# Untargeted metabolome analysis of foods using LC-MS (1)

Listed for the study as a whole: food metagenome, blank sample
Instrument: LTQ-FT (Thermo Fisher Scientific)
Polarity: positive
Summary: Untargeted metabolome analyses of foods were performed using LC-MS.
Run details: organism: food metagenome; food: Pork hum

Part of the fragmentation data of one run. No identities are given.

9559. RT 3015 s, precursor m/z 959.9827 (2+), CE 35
m/z (Th)	height
474.0057	4
944.8540	8
1060.7339	4
1070.7827	5
1088.0627	5
1121.8372	10
1799.6573	10
1824.4974	10
1852.1686	12
1860.9603	15
1866.1619	45
1875.7214	6
1900.3080	8
1901.8944	13
1903.4445	100
1904.2584	20

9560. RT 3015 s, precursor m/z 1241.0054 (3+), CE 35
m/z (Th)	height
731.1976	8
898.7505	17
920.9955	8
1002.7469	19
1066.8862	27
1094.8064	22
1122.3743	12
1131.3571	100
1151.7570	38
1152.7939	11
1164.2971	41
1165.1262	16
1184.4730	27
1202.1951	55
1220.5342	8
1264.7904	13
1285.9214	87
1286.8610	9
1314.4346	43
1412.5326	54
1460.9160	35
1461.8916	14
1490.3004	44
1490.9950	42
1519.1383	17
1589.9216	8
1641.2626	93
1880.3641	12
1925.9709	9
1950.3004	9
1972.9542	10
1986.9828	13
1989.3414	93
1992.3801	8
1997.8785	8
1999.8630	31

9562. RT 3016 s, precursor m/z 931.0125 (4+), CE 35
m/z (Th)	height
901.7792	10
1164.2906	9
1837.8588	13
1839.3162	6
1878.7932	5
1895.7823	10
1897.7301	5
1904.8737	5
1920.9792	8
1935.0638	7
1966.2708	100
1967.3915	21
1975.1741	12
1978.0637	15
1985.7657	18
1991.2067	12
1991.8259	33
1998.4418	15

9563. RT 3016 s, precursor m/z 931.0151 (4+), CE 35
m/z (Th)	height
731.2153	5
857.4218	11
872.7961	7
873.4799	8
876.7529	11
901.7867	100
902.7540	6
912.6906	5
993.7636	5
1094.5847	22
1131.1547	18
1164.4614	44
1201.9895	7
1229.0923	8
1285.8893	8
1314.3582	9
1859.6793	7
1870.2776	5
1877.5016	25
1880.9716	8
1885.1511	6
1925.0706	6
1938.7190	18
1957.6930	15
1960.3468	9
1970.8226	7
1971.7557	8
1978.0007	8
1978.9576	16
1983.3513	36
1984.6747	7
1986.6262	5
1987.2610	8
1989.0881	8
1989.8514	49
1996.9714	6

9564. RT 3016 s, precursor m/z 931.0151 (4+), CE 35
m/z (Th)	height
576.4853	7
859.6041	11
864.5314	9
873.5203	6
876.8423	20
888.5618	5
901.9922	100
994.0834	16
1002.6870	7
1034.5229	5
1066.7908	21
1094.6157	35
1130.9580	7
1131.7340	9
1152.0103	5
1164.6091	68
1202.3784	12
1229.0795	6
1229.8523	9
1285.8563	14
1314.2633	6
1314.9611	9
1888.9330	57
1902.1005	6
1933.9166	11
1944.2449	76
1948.2076	89
1959.8621	5
1971.9701	13
1979.2830	12
1980.2794	5
1988.5367	22
1991.6105	20
1994.0990	14
1994.8571	5
1998.6385	5

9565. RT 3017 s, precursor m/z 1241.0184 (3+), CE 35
m/z (Th)	height
898.4835	14
1002.4784	12
1025.2601	12
1066.7134	14
1094.6919	16
1130.9893	58
1131.6823	17
1151.6954	40
1155.1268	16
1164.3365	14
1202.0259	27
1202.6274	16
1285.7335	61
1314.1697	28
1374.0098	16
1412.2227	33
1460.9050	41
1490.5758	40
1519.4508	13
1640.9752	70
1854.1296	72
1892.6678	100
1897.8153	19
1901.6735	34
1915.7693	13
1926.9729	19
1945.5447	14
1948.6005	26
1954.6366	18
1966.5712	20
1975.5392	49
1988.4178	14
1990.6744	28
1993.5046	29
1994.1589	72
1997.0160	28

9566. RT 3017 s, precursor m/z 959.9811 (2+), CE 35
m/z (Th)	height
515.3473	5
756.8319	6
823.4389	10
840.3149	24
858.2933	5
867.2395	10
891.5138	5
927.4632	5
939.5419	9
970.2986	4
987.7893	5
1062.4692	5
1064.8490	6
1069.3450	6
1079.3966	27
1086.4738	11
1088.2478	5
1165.8160	9
1194.8025	6
1251.5391	7
1253.7089	6
1255.7751	22
1321.3358	7
1794.6666	6
1806.9215	74
1857.1718	67
1858.1471	6
1860.6283	24
1868.9127	100
1888.5100	95
1893.0509	37
1901.5023	7
1902.8690	7
1909.2156	11
1910.0299	21
1912.3918	8

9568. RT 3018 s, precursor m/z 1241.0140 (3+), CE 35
m/z (Th)	height
898.6782	9
1003.1370	7
1066.7678	10
1094.7571	10
1131.3088	56
1151.7334	20
1164.4012	23
1184.6521	10
1202.2880	24
1285.8813	34
1314.0377	19
1314.7864	18
1412.4889	26
1460.9238	16
1490.5294	32
1641.2429	47
1819.4318	16
1946.8440	17
1958.4015	8
1959.6477	8
1962.7416	25
1964.4364	7
1969.7239	9
1971.8635	100
1974.4055	13
1975.2870	55
1982.3243	12
1984.9514	40
1985.8561	11
1986.8546	85
1989.1980	13
1990.0760	14
1991.9099	26
1993.5155	42
1995.1249	14
1995.8397	12

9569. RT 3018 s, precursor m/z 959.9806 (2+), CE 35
m/z (Th)	height
452.0693	4
597.4163	5
599.2031	7
823.5741	6
832.7082	5
887.6136	5
909.6802	11
941.5992	6
987.2542	6
1050.2437	7
1074.7522	6
1102.2195	9
1206.3025	10
1232.5387	18
1736.4402	15
1759.5436	7
1786.3756	7
1797.5026	8
1798.1915	11
1853.8441	6
1874.7375	7
1883.8068	100
1887.3634	9
1891.4034	13
1893.9850	8
1900.9452	6
1911.2288	4

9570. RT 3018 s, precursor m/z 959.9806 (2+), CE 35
m/z (Th)	height
727.4713	7
823.5294	14
840.2943	50
857.4059	5
864.0645	11
869.8799	9
907.7572	15
929.4872	6
942.3694	23
949.5432	25
984.1057	6
1002.8110	10
1003.7722	9
1047.6467	9
1061.3081	5
1062.8098	8
1079.5563	100
1190.5583	9
1192.7441	6
1203.2229	7
1211.9969	9
1508.2845	6
1577.9381	5
1706.8981	6
1762.1469	72
1798.7496	10
1825.2748	6
1829.9044	8
1857.6429	12
1864.8051	45
1877.3035	24
1881.8792	6
1887.1174	12
1898.5614	10
1907.2079	7
1908.7931	21

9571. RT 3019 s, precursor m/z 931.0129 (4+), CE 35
m/z (Th)	height
577.0589	5
857.4321	9
859.4008	5
873.7015	8
876.6898	6
901.9715	100
993.9527	6
1002.6943	5
1066.6591	10
1094.5505	32
1095.4598	7
1131.2001	11
1164.7275	81
1202.3220	7
1229.2721	6
1230.1277	4
1285.9127	18
1314.5472	8
1817.1222	8
1872.1232	12
1874.5609	6
1926.5544	17
1930.5468	5
1937.5787	22
1941.6019	8
1947.5442	5
1956.6945	12
1958.3309	75
1960.0741	13
1966.0284	5
1970.0641	11
1974.2516	8
1984.7120	8
1989.7296	7
1991.0559	29
1996.5154	7

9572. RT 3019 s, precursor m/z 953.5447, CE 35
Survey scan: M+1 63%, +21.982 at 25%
m/z (Th)	height
421.4266	7
452.2933	10
506.3948	5
534.4391	27
662.4748	31
725.5023	7
731.4670	25
732.4208	11
743.4870	100
749.5377	27
935.5460	17
936.4402	6

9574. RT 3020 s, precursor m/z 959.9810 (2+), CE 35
m/z (Th)	height
727.2371	7
823.3289	14
824.2514	10
840.4594	58
888.0428	36
904.4421	16
937.0843	17
970.0029	7
1067.9722	8
1079.6688	100
1140.6013	8
1190.6274	14
1192.6917	17
1203.1144	8
1326.8214	7
1404.7902	7
1590.4347	12
1654.2698	12
1726.9182	7
1762.8153	14
1794.7950	6
1825.7833	8
1850.3185	11
1866.6096	43
1867.2955	28
1870.9706	9
1872.9612	7
1879.4908	8
1882.4607	7
1885.2809	25
1887.2386	13
1896.9757	11
1898.9220	16
1900.1882	8
1905.7136	21
1911.4684	8

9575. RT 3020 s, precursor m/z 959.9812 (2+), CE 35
m/z (Th)	height
599.2909	4
642.7906	4
729.2636	4
916.7256	4
917.8392	5
941.5088	11
942.4065	7
1051.6335	12
1061.7795	11
1101.4847	5
1110.7756	5
1149.9100	6
1174.5171	4
1210.8494	5
1310.0865	5
1805.5773	13
1814.5826	5
1821.2566	5
1878.7423	5
1895.8230	100
1896.6218	9
1904.2756	7
1908.0125	4
1913.3915	8

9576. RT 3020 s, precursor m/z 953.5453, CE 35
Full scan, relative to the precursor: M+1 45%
m/z (Th)	height
421.2604	6
452.4047	9
504.0676	4
506.4183	4
532.3051	6
534.3873	21
539.4175	10
644.5134	5
645.5101	4
662.4822	34
725.6000	6
731.5234	24
732.5097	4
743.3731	100
749.3742	31
935.5107	21
936.8669	5

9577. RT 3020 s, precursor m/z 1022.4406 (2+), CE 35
m/z (Th)	height
890.0336	10
1009.8474	5
1768.5642	6
1853.0007	5
1879.2717	23
1914.6526	4
1916.8807	27
1919.6078	85
1921.9156	26
1928.5284	5
1933.9518	4
1935.7350	8
1942.5885	7
1950.0608	5
1953.0037	28
1959.0236	7
1961.4169	25
1962.7355	12
1968.8875	83
1970.1075	100
1972.2542	18
1974.1859	19
1980.0614	11
1987.3221	42
1989.1383	52
1992.9407	6
1995.3739	7
1998.2767	10
1998.9670	63
1999.9545	6

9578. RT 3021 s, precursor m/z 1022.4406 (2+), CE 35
m/z (Th)	height
803.6531	5
835.1115	6
913.8165	18
922.8718	13
931.8247	8
983.8118	7
1004.4890	7
1032.3896	6
1242.7310	6
1313.1915	8
1418.2142	7
1573.3063	7
1877.2010	8
1905.5189	6
1935.6034	10
1937.4114	15
1943.7092	30
1946.3480	5
1950.4412	22
1952.1837	7
1954.1790	6
1956.6666	9
1958.5636	12
1965.1674	8
1969.7957	27
1972.3907	60
1975.9935	19
1976.7909	30
1981.8165	11
1982.4183	100
1985.8361	7
1988.6376	13
1990.9427	14
1992.2224	9
1998.9373	11
1999.5818	9

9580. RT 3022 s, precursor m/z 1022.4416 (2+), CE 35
m/z (Th)	height
1779.5826	6
1791.6652	4
1819.0149	5
1872.6219	6
1888.3502	4
1901.6555	16
1907.3977	6
1913.0212	6
1922.4086	17
1929.6830	8
1931.7107	6
1939.1531	8
1951.5594	4
1958.6676	5
1966.2468	55
1970.0785	64
1975.9098	12
1983.8583	4
1987.0457	12
1988.6395	19
1990.4285	18
1991.8348	7
1997.5115	100
1999.5383	61

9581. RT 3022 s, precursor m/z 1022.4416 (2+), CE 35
m/z (Th)	height
674.4167	9
687.2821	7
744.2327	9
802.2943	9
803.8206	7
913.8663	12
921.8462	7
922.7780	39
931.9938	20
1004.5259	23
1127.6021	7
1151.8132	8
1163.0060	10
1313.4696	7
1357.8125	7
1370.5096	6
1573.6332	14
1699.7704	9
1862.4244	7
1876.8645	10
1896.8049	23
1904.0305	21
1916.1271	10
1928.1017	53
1939.1927	6
1962.3356	24
1966.2794	30
1970.8197	17
1972.8850	40
1976.4613	46
1985.9978	100
1988.3029	16
1990.9905	27
1992.1571	42
1993.9757	12
1998.1311	8

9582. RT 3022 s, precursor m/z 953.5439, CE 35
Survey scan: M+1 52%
m/z (Th)	height
421.3237	7
452.4095	9
506.2847	6
532.2587	6
534.4551	18
539.4083	6
644.4771	4
662.5485	33
725.3134	5
731.5140	24
732.5444	5
743.4534	100
749.4349	27
935.5178	16

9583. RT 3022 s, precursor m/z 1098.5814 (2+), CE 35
m/z (Th)	height
840.6986	7
951.0137	4
1045.6881	6
1770.6210	17
1836.4847	12
1864.8788	8
1895.5676	9
1899.1321	7
1904.3439	5
1911.7820	12
1912.6781	4
1913.3824	5
1940.7391	8
1943.9905	7
1946.3282	5
1947.0706	18
1949.8268	26
1955.9320	7
1962.0149	8
1967.5652	14
1972.8334	13
1975.7908	7
1978.2620	7
1982.3138	8
1983.7950	14
1991.3840	100
1992.3275	4
1993.8865	6
1997.5822	6
1999.1049	22

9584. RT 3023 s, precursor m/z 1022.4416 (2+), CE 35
m/z (Th)	height
835.2357	5
914.4896	13
923.3434	25
932.3439	7
946.2898	5
958.1804	10
983.8845	7
987.1589	10
1005.3073	25
1128.5121	5
1313.6224	14
1358.4454	8
1461.7654	8
1484.8683	7
1574.3157	5
1782.9608	5
1881.6635	9
1902.1471	8
1904.5421	15
1924.4476	9
1935.7356	6
1942.3119	27
1943.2936	5
1949.4709	48
1958.2927	8
1964.2504	24
1965.0339	23
1968.4105	8
1970.2385	6
1976.7405	100
1981.9200	15
1983.3708	11
1984.2472	21
1994.5944	81
1995.6605	5
1999.8556	7

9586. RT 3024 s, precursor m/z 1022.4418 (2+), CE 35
m/z (Th)	height
991.8577	6
1008.7102	6
1301.6420	7
1849.8293	8
1860.8326	18
1869.8790	11
1874.4738	21
1880.7272	6
1891.2332	7
1893.0403	15
1913.5300	11
1916.0573	18
1922.7444	7
1944.2185	26
1946.0563	11
1952.3031	100
1954.3505	13
1957.5011	9
1964.1327	42
1965.4242	6
1966.4491	27
1971.0499	34
1972.9166	25
1976.3557	91
1977.9598	23
1978.6864	17
1980.2014	20
1982.2455	9
1986.7228	8
1989.9935	58
1991.6127	20
1993.9347	54
1995.4708	25
1997.6168	34
1998.5541	12
1999.8492	22

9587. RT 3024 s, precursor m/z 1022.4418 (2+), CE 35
m/z (Th)	height
471.2864	12
687.4319	17
802.3486	11
913.8524	11
917.4240	13
922.9038	44
931.9985	29
995.8286	12
1004.4536	66
1163.0327	11
1374.6143	10
1458.8451	10
1573.5797	42
1681.6306	10
1699.3842	15
1844.8754	11
1876.5736	18
1902.4777	10
1909.5232	38
1917.9159	18
1921.9348	11
1941.4481	22
1942.5858	14
1944.9387	10
1952.6349	15
1955.3513	11
1957.8378	23
1962.2444	26
1970.2390	9
1973.4193	82
1979.5326	19
1981.3024	15
1983.0616	100
1990.5765	50
1993.3694	21
1997.6599	22

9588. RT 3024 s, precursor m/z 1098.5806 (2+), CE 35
m/z (Th)	height
684.3203	7
840.2700	8
923.8174	5
932.9769	5
989.4861	11
1080.8788	9
1356.6447	20
1512.8743	7
1854.4875	5
1857.2507	10
1873.3392	19
1916.2991	4
1917.2555	5
1920.6915	7
1924.3440	23
1926.5465	7
1948.2292	6
1951.7240	7
1957.0885	8
1958.2914	5
1962.6628	7
1966.1761	5
1972.2830	5
1979.5432	6
1983.2906	5
1984.5736	9
1992.9690	100
1995.6658	20
1996.3831	5
1998.0792	6

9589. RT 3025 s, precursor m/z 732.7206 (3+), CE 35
m/z (Th)	height
539.6630	5
605.3950	11
678.9484	39
683.0659	9
684.3755	4
689.2312	7
714.3628	7
720.8355	12
840.7033	16
987.3928	6
989.8884	13
1033.1918	6
1210.8457	4
1819.0414	7
1842.7839	4
1893.3812	14
1897.8967	7
1930.5334	48
1931.7301	19
1936.9680	11
1938.7991	7
1944.2698	100
1950.1365	9
1952.0760	11
1952.7057	5
1963.7745	7
1967.9060	10
1980.3873	7
1986.3654	7
1993.5245	21
1995.3318	17
1997.0687	25
1998.7122	6
1999.8070	7

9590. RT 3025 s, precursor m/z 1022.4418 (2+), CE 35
m/z (Th)	height
835.4980	9
844.3151	6
914.5122	17
923.3837	63
924.1954	9
932.3237	12
946.3962	7
984.1661	11
986.5685	7
996.2461	7
996.9531	7
1005.0232	46
1085.4487	11
1151.7771	7
1163.4180	9
1224.6627	7
1313.5647	8
1556.4728	7
1573.4811	8
1574.5686	14
1700.6189	12
1820.8948	12
1849.4518	12
1904.6566	14
1930.9415	11
1933.9379	11
1952.3468	8
1956.2869	43
1960.2745	13
1963.6949	34
1967.4353	16
1970.3173	13
1974.3580	100
1991.1217	86
1995.7766	10
1998.7922	10

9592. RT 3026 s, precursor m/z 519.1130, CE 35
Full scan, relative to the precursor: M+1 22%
m/z (Th)	height
271.0648	100

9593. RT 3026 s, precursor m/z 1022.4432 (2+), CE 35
m/z (Th)	height
744.5907	6
876.0138	6
914.5057	7
923.3376	28
995.6777	9
1005.1575	27
1127.7190	8
1459.4233	5
1556.4949	8
1574.1232	6
1700.6249	9
1834.8127	7
1863.8668	7
1880.3724	30
1906.8849	15
1908.5223	100
1912.2228	45
1926.6488	16
1930.4153	5
1931.5242	12
1933.3190	9
1937.4142	14
1957.4039	26
1960.6564	6
1966.2045	39
1969.4559	12
1970.7157	52
1978.7440	6
1979.6798	18
1986.7209	35
1987.7162	34
1990.3861	32
1991.2273	13
1994.8029	5
1995.9960	6
1999.4484	44

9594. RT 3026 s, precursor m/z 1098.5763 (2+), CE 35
m/z (Th)	height
840.5684	8
923.7789	6
989.5771	7
1356.7069	12
1513.0227	4
1910.8168	5
1915.9685	6
1934.7594	13
1954.1281	23
1955.4862	7
1960.9108	5
1962.8738	12
1965.5343	23
1967.0707	16
1968.1906	4
1977.1790	6
1979.4879	16
1989.4338	100
1991.8303	15
1993.3195	6
1994.5292	6
1995.5979	19
1998.5355	7

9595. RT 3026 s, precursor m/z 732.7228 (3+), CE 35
m/z (Th)	height
530.8491	19
605.1870	35
605.8217	14
653.9968	23
664.9431	14
679.0446	100
683.2684	19
684.4420	16
689.1537	49
714.8459	11
720.8176	27
840.5549	71
841.6618	10
923.8441	17
924.5173	15
987.5159	15
989.1917	26
989.9193	21
1024.1313	14
1845.4459	21
1870.5531	48
1886.9094	16
1889.7291	29
1899.0925	26
1917.0157	11
1921.2018	22
1950.9049	30
1958.3684	12
1962.0975	65
1974.0223	31
1975.8224	13
1982.4520	19
1988.3538	27
1990.3905	24
1991.3621	10
1994.4836	13

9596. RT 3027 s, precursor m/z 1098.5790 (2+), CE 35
m/z (Th)	height
1803.9250	5
1852.9158	6
1869.7410	5
1874.2274	5
1918.2869	7
1927.5084	4
1938.7142	6
1951.5540	16
1956.3645	98
1959.4564	100
1966.9183	4
1970.6750	64
1974.4645	5
1975.5392	8
1976.9506	7
1979.6796	28
1982.4081	8
1983.3020	5
1991.2330	56
1995.7108	25
1996.3556	12
1999.3040	6

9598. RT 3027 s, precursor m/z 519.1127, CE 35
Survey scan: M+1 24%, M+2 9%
m/z (Th)	height
271.1034	100

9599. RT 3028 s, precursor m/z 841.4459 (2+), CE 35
m/z (Th)	height
244.2309	13
332.8304	33
399.3726	14
439.1545	11
491.1734	17
496.1592	12
607.0192	23
610.5001	31
611.2549	13
625.4513	100
669.7020	15
682.5367	14
690.2283	41
711.4767	18
727.8826	16
772.9710	12
776.9525	31
778.9950	31
795.6392	38
796.2985	29
806.4918	94
817.7131	12
823.4317	93
824.2265	49
824.8531	24
826.7939	58
865.8800	26
873.6948	42
947.5512	21
950.6309	23
1031.2740	74
1057.5392	100
1105.6697	34
1156.9684	22
1198.1743	26
1352.3401	17

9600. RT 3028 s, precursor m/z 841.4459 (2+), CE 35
m/z (Th)	height
526.2379	6
607.4753	24
625.3033	76
748.6233	6
766.9794	24
791.3483	7
803.7190	6
818.9214	4
824.3614	14
894.0184	6
1057.5339	100
1058.8678	5
1115.0435	4
1156.3962	9

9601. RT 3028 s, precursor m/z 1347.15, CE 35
m/z (Th)	height
876.6329	20
1170.6989	51
1185.1107	34
1282.3409	23
1319.5752	100

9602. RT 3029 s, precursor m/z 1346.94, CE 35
m/z (Th)	height
1775.5188	1
1781.5457	1
1804.8429	1
1851.2882	1
1856.6002	5
1857.3030	1
1880.3473	1
1889.0751	1
1890.3580	1
1896.5145	1
1897.6354	1
1902.4376	2
1903.8904	2
1907.1215	1
1915.5206	3
1931.4725	2
1941.9103	1
1945.5912	1
1952.6986	5
1953.8073	2
1955.5778	3
1963.2653	1
1964.4352	3
1970.2653	4
1971.1617	1
1973.6887	18
1979.3187	9
1980.8124	1
1983.2722	100
1984.0040	1
1986.4187	8
1988.9891	7
1991.1443	4
1992.0110	3
1995.0320	1
1999.9320	2

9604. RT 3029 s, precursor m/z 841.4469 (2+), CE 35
m/z (Th)	height
506.5287	7
509.4593	5
526.3841	5
597.4813	5
607.4764	7
625.4357	41
728.0383	4
823.7929	15
895.3168	11
945.5760	6
1005.7918	5
1009.9355	7
1021.7477	8
1057.6887	100
1139.3070	4

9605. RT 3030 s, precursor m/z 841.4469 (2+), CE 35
m/z (Th)	height
526.4068	5
607.4038	14
625.3646	61
626.3886	5
767.0761	14
1057.5427	100
1058.5571	11
1156.4678	5
1207.6135	6
1255.4071	4

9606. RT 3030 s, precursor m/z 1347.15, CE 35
m/z (Th)	height
1233.3820	77
1301.3137	100
1310.4780	77
